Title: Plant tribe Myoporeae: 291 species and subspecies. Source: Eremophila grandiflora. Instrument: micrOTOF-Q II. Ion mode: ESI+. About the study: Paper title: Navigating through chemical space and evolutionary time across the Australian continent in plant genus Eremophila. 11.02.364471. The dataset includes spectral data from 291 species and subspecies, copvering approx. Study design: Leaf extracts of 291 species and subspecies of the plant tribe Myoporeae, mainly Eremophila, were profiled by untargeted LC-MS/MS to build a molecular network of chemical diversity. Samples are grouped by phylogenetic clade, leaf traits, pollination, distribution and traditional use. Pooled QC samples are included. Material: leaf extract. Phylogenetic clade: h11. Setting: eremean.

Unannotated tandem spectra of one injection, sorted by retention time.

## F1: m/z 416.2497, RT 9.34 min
> 60 %: 123.117, 169.122. 25–60 %: 107.085, 151.111, 163.111. 5–25 %: 93.068, 181.122, 199.131, 313.175, 331.193.

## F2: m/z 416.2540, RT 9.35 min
> 60 %: 123.117, 169.123. 25–60 %: 107.085, 151.109, 181.122. 5–25 %: 163.110, 199.134, 303.191, 313.180, 331.184.

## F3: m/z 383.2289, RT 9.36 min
> 60 %: 287.197, 315.194. 25–60 %: 93.070, 95.086, 107.085, 121.102, 147.115, 269.189, 297.187, 333.207.

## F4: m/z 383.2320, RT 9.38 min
> 60 %: 269.189, 287.200, 315.195. 25–60 %: 93.069, 95.085, 107.086, 121.100, 147.116, 297.182, 333.204.

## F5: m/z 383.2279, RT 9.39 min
> 60 %: 287.198, 315.194. 25–60 %: 93.070, 95.085, 99.080, 107.086, 111.080, 121.101, 147.116, 269.190.

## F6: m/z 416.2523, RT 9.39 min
> 60 %: 123.117, 169.123. 25–60 %: 107.085, 151.113, 163.111. 5–25 %: 170.127, 181.123, 199.131, 313.179, 331.196.

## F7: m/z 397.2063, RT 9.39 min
> 60 %: 107.084, 123.116. 25–60 %: 95.085, 169.122, 285.185, 287.198, 303.188, 313.179, 315.195, 333.204.

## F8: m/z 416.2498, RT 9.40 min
> 60 %: 123.117, 169.123. 25–60 %: 107.085, 151.112, 163.112, 181.120, 199.131. 5–25 %: 141.089, 285.183, 313.177.

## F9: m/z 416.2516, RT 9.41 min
> 60 %: 123.117, 169.121. 25–60 %: 107.085, 181.120, 313.175. 5–25 %: 151.111, 163.113, 199.127, 331.188, 363.217.

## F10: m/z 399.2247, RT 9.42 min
> 60 %: 107.085, 123.116, 315.196. 25–60 %: 151.111, 169.122, 269.191, 287.201, 297.188, 333.206, 347.221.

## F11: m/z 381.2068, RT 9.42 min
> 60 %: 121.100, 269.190, 287.199, 315.194. 25–60 %: 81.070, 93.072, 107.087, 159.115, 241.192, 297.188.

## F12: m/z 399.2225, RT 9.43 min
> 60 %: 123.117. 25–60 %: 107.085, 169.123, 287.198, 297.183, 315.194, 333.205, 347.215. 5–25 %: 151.114, 313.177.

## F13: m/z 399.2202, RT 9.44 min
> 60 %: 107.086, 123.117. 25–60 %: 151.111, 169.122, 287.199, 297.182, 313.174, 315.195, 331.183, 333.205.

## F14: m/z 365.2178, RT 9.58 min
> 60 %: 107.086, 269.190, 287.198. 25–60 %: 81.070, 93.070, 95.085, 135.116, 147.117, 241.195, 315.197.

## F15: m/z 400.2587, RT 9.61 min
> 60 %: 315.192, 347.218. 25–60 %: 107.085, 123.117, 269.189, 287.198, 297.182, 329.209. 5–25 %: 95.086, 241.193.

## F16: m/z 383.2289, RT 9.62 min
> 60 %: 173.132, 269.190, 287.198. 25–60 %: 95.086, 119.086, 147.116, 241.190, 251.181, 297.186, 315.194.

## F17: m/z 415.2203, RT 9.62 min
> 60 %: 163.110, 181.121, 199.134. 25–60 %: 107.086, 123.117, 169.125. 5–25 %: 151.111, 182.128, 301.181, 329.176.

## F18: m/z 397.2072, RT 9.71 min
> 60 %: 283.166, 311.165. 25–60 %: 119.086, 183.076, 237.163, 255.174, 265.158, 301.178, 315.192, 329.174.

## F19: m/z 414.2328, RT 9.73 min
> 60 %: 283.168, 301.180, 311.167, 329.177, 361.203. 25–60 %: 333.207, 343.191, 347.183. 5–25 %: 285.183, 362.198.

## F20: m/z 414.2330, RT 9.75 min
> 60 %: 311.164, 361.201. 25–60 %: 283.173, 301.176, 315.194, 319.184, 329.171, 333.204, 343.188. 5–25 %: 255.169.

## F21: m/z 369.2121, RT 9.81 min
> 60 %: 107.085, 123.117. 25–60 %: 151.113, 169.121. 5–25 %: 93.070, 123.081, 124.122, 133.101, 247.162, 287.201.

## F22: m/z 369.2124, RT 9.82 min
> 60 %: 107.086, 123.117. 25–60 %: 151.112, 169.122. 5–25 %: 81.071, 95.085, 109.102, 124.119, 133.100, 287.203.

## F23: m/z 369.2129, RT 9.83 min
> 60 %: 123.117. 25–60 %: 107.085, 151.111, 169.123. 5–25 %: 93.069, 109.101, 121.102, 124.119, 133.100, 287.201.

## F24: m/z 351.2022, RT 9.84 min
> 60 %: 107.086, 123.119. 25–60 %: 81.068, 93.072, 95.086, 109.100, 133.100, 147.119, 151.113. 5–25 %: 119.084.

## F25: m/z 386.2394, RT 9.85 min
> 60 %: 123.116, 169.122. 25–60 %: 107.085, 151.111. 5–25 %: 93.071, 124.120, 170.126, 247.168, 287.199, 315.195.

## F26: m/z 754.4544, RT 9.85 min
> 60 %: 369.227. 25–60 %: 351.216, 370.230. 5–25 %: 169.122, 352.221, 386.255. ≤ 5 %: 333.212, 353.220, 371.235, 387.264.

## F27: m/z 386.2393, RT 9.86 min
> 60 %: 123.117, 169.123. 25–60 %: 107.086, 151.111. 5–25 %: 124.123, 170.125, 273.182, 287.204, 315.196, 319.188.

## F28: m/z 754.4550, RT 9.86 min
> 60 %: 351.218, 369.226. 25–60 %: 370.227. 5–25 %: 169.124, 352.220, 386.254, 387.255. ≤ 5 %: 123.118, 333.204, 371.231.

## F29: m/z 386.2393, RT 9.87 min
> 60 %: 123.116, 169.123. 25–60 %: 107.085, 151.111. 5–25 %: 124.119, 170.125, 273.186, 287.199, 315.200, 319.190.

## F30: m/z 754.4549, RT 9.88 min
> 60 %: 369.227. 25–60 %: 351.216. 5–25 %: 169.122, 352.217, 352.287, 370.228, 386.254. ≤ 5 %: 333.197, 371.240, 387.255.
